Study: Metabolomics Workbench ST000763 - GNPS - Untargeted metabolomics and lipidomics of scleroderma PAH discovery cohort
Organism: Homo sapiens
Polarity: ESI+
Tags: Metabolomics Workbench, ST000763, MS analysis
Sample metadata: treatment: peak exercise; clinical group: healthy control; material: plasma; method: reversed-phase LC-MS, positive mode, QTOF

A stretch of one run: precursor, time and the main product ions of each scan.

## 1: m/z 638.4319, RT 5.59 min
88.1132/26
335.1766/2
453.1210/2
509.1860/9
565.2502/6
621.3104/43
638.4326/100

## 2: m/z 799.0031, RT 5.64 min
149.0231/30
167.0376/14
184.0723/30
279.1703/10
391.2829/100
778.5247/4

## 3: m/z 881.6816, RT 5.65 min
184.0737/12
780.5543/100
781.5692/3
794.5592/5

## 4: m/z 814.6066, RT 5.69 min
184.0741/12
631.4713/4
755.4621/5
756.5539/100
814.6017/20

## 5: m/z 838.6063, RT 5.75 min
184.0735/11
780.5544/100
838.6060/26

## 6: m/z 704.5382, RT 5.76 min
86.0983/4
125.0006/9
184.0734/100
185.0757/47
686.5685/19
702.3327/8

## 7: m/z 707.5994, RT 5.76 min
184.0736/100
185.0760/58
186.0778/61
187.0815/17
689.5757/5
704.5718/3

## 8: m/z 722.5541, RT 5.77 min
184.0750/2
280.2664/1
462.7969/1
502.4977/6
503.5089/1
520.5103/8
521.5142/1
652.4426/1
682.4490/2
693.0121/6
693.5135/2
720.2371/1
722.5492/100

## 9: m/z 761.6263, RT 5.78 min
184.0737/24
703.5754/100
761.6260/17

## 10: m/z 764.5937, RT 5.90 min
184.0736/100
337.2734/7
579.5323/3
623.5031/99
692.4988/3
706.5376/26
725.5616/4
751.5691/19

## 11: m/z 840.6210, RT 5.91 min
184.0737/12
782.5703/100
840.6135/54

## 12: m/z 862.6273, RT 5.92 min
264.2699/12
408.2137/2
502.4985/6
520.5079/49
538.5196/9
682.5631/3
804.5477/5
844.6089/57
845.5563/3
862.6202/100

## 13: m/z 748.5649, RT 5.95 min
184.0736/1
262.2542/1
308.2974/1
475.8075/2
528.5139/7
529.5172/1
546.5248/8
547.5267/1
678.4525/1
682.4432/1
708.4661/2
719.0273/6
719.5293/2
746.1754/1
748.5637/100

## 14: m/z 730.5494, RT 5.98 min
125.0000/4
184.0731/100
185.0764/37
712.5840/10
728.2592/4

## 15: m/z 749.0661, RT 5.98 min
184.0761/7
528.5067/7
529.4935/3
546.5148/4
546.5402/4
547.5199/11
577.5242/15
616.1674/9
705.5849/7
719.5317/21
720.0485/8
727.5746/8
749.0682/100

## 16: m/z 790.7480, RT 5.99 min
184.0741/15
369.3536/34
404.3906/15
732.5549/100

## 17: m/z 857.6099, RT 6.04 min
184.0724/100
185.0758/12
770.5690/78
806.5629/12
826.0370/6

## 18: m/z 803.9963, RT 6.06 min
184.0741/66
185.0750/6
413.2646/6
599.5073/3
621.4869/45
745.4780/48
758.5701/6
780.5516/4
782.5677/96
783.5735/100
784.5742/52
801.9823/3

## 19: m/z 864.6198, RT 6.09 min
184.0739/9
522.5235/10
540.5336/25
806.5694/100
864.6267/52

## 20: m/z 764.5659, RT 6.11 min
184.0730/13
186.0783/1
575.4984/1
579.5322/5
581.5118/1
623.5012/14
705.5019/1
764.5585/100

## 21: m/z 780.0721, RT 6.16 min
184.0737/42
185.0774/5
575.5062/6
597.4831/25
721.4789/30
758.5702/67
759.5741/100
760.5770/51

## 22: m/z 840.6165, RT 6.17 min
184.0736/13
655.5525/4
782.5667/100
840.6044/39

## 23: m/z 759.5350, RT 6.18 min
86.0983/5
125.0001/11
184.0726/100
184.8570/5
184.9614/6
185.0750/38
497.3427/5
757.1498/19

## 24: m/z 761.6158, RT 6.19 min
125.0001/4
184.0734/100
185.0765/54
186.0780/43
187.0807/7
759.1425/5

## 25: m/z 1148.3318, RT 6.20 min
184.0737/6
597.4824/3
721.4751/7
758.5672/70
759.5728/7
780.5496/100
781.5511/10
1148.3370/26

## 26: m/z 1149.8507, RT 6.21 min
184.0726/12
722.4702/4
758.5662/100
759.5692/66
760.5742/11
780.5479/20
781.5503/30
782.5665/42
783.5701/21
784.5843/8
1149.8423/22

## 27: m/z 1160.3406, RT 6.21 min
184.0728/7
721.4855/10
722.4730/5
758.5662/46
759.5689/9
780.5487/91
781.5508/44
782.5687/27
804.5491/35
805.5653/4
1160.3358/100

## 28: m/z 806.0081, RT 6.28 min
146.9825/6
184.0736/58
185.0760/5
601.5201/15
623.5018/73
747.4950/94
784.5840/69
785.5890/100
786.5884/54

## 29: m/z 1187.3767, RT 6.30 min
184.0737/5
623.5038/3
747.4959/4
784.5842/69
785.5901/11
806.5668/100
807.5693/14
808.5854/4
1187.3623/40

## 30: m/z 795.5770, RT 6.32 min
184.0735/18
623.4995/12
747.4932/16
784.5873/100
785.5897/16
787.5992/3
795.5825/43

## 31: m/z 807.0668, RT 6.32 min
146.9816/9
184.0736/32
491.2529/3
601.5167/13
602.5282/14
623.5000/62
624.5026/71
747.4899/68
748.4985/100
784.5857/23
785.5945/11
786.5838/9
787.6091/3
807.0701/30

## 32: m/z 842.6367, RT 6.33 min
184.0735/11
784.5859/100
842.6349/29

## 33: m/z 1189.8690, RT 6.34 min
184.0719/14
747.4963/8
773.5847/5
784.5854/82
785.5917/100
786.5985/53
787.5855/8
787.6100/6
788.6064/4
790.5823/4
806.5647/24
807.5645/16
807.5827/10
808.5827/52
809.5579/12
809.5931/45
810.5930/30
811.5852/11
1189.8560/88

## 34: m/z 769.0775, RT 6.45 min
184.0732/15
579.5351/56
580.5382/100
751.5487/3
752.5517/9

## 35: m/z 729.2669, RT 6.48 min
184.0722/100
712.4638/20
712.5392/35

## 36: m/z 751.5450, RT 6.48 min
365.2645/5
366.2651/4
385.2724/3
386.2769/9
387.2818/11
388.2854/5
579.5352/100
610.5232/6
751.5358/95

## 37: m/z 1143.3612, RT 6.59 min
184.0722/15
723.4983/5
744.5717/4
744.5939/7
745.5867/5
760.5827/100
761.5936/36
762.5912/15
763.5762/5
763.6021/5
763.6248/5
764.6045/6
766.5825/22
782.5599/20
783.5623/5
794.6075/5
1143.3668/25

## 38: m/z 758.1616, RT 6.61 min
184.0737/100
185.0766/11
740.6128/3

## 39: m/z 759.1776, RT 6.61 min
184.0738/100
185.0764/23
186.0772/6
741.6210/3

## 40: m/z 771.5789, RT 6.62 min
184.0731/100
185.0761/20
599.4977/4
723.4932/6
760.5836/41
761.5897/5

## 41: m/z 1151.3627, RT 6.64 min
184.0742/9
723.4904/8
748.5817/4
760.5826/93
761.5871/21
782.5656/100
783.5671/15
794.6074/5
1151.3591/54

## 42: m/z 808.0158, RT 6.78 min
184.0736/45
185.0766/6
625.5137/9
749.5072/11
786.5993/73
787.6030/100
788.6051/48

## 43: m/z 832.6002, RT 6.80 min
146.9831/4
184.0740/13
627.5376/6
649.5150/95
773.5079/100
774.6057/6
787.6043/4
810.6000/19
811.6039/22

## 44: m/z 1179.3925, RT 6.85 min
184.0723/7
760.5786/3
786.6028/100
787.5930/5
787.6187/7
797.6185/4
808.5638/4
808.5860/3
809.5718/3
810.5854/5
812.6255/6

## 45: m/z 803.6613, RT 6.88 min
184.0733/28
413.2650/10
744.5878/7
745.5916/96
803.6566/100

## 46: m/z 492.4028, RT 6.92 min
102.1283/100
307.1088/6
363.1691/19
391.2839/4
411.0946/8
419.2249/6
419.2409/7
475.2985/33
492.4065/71

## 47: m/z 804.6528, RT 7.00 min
184.0733/13
746.6055/100
804.6512/37

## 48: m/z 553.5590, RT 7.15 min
252.2694/4
253.2716/3
264.2693/37
265.2722/38
282.2783/5
283.2835/5
505.5191/4
517.5165/12
535.5274/100

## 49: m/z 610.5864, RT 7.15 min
59.0629/14
139.1107/2
264.2598/1
264.2715/3
311.2517/1
311.2622/2
313.2648/2
337.2802/2
338.2767/3
338.2863/3
355.0567/1
369.3611/6
534.5143/4
534.5371/4
575.4843/7
575.5068/10
592.5663/2
593.5218/2
610.5887/100

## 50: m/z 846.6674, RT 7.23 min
184.0738/21
788.6159/100

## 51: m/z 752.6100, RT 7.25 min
203.1794/6
269.2268/5
294.3166/6
307.3003/6
361.2739/100
392.2929/80
466.3292/4
484.2824/13
611.5392/48
734.5455/8

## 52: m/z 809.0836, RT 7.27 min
184.0721/55
580.5366/23
624.5607/22
625.5700/77
626.5770/26
650.5811/7
651.5926/7
668.5583/7
721.5550/12
722.5474/6
724.5569/10
725.5588/8
748.5523/11
749.5620/100
750.5688/68
774.5767/17
775.5661/7
783.6305/32
784.5664/17
784.6318/32
785.6430/22
791.6458/6

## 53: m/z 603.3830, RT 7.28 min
88.1133/100
89.1182/24
279.1159/4

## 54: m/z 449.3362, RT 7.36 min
59.0639/71
250.2510/3
410.3045/3
419.3098/17
419.8106/3
449.3384/100

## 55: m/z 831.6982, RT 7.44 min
184.0735/18
771.6038/2
772.6204/1
773.6378/32
813.6854/1
831.6894/100

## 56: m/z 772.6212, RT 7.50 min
184.0735/16
631.5601/10
770.1652/1
772.6172/100

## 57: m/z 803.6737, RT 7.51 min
184.0729/14
185.0763/3
186.0782/2
413.2656/46
803.6664/100

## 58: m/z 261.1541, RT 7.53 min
88.1189/21
98.9759/100
99.9798/30
140.0026/42
141.0000/8
141.0111/15
141.0377/11
158.9939/4
159.0014/12
159.0326/51
160.0329/20
160.0461/12
200.9756/14
201.0046/18
201.0596/14
201.0706/5
202.0987/18

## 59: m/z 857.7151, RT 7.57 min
184.0728/13
799.6653/100
857.7145/37

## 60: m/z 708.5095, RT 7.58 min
88.1150/1
495.2762/17
551.3205/9
567.5509/22
593.5418/7
607.3458/3
607.3775/10
607.4032/19
607.4321/2
663.4419/44
663.4784/8
667.2082/6
667.2415/25
691.4570/6
708.5093/100

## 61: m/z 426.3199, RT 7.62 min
55.0589/1
67.0544/1
86.0982/2
88.1160/2
104.1068/1
118.9203/2
136.9270/3
162.9464/15
184.0774/2
222.0184/2
222.0350/1
264.2672/17
286.1845/1
307.1937/1
339.2141/1
387.7740/1
404.3255/3
417.3152/18
417.8083/1
417.8291/1
426.3182/100

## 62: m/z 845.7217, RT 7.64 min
184.0735/16
787.6678/100
845.7201/21

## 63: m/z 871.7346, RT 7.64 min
184.0731/14
813.6824/100
871.7347/18
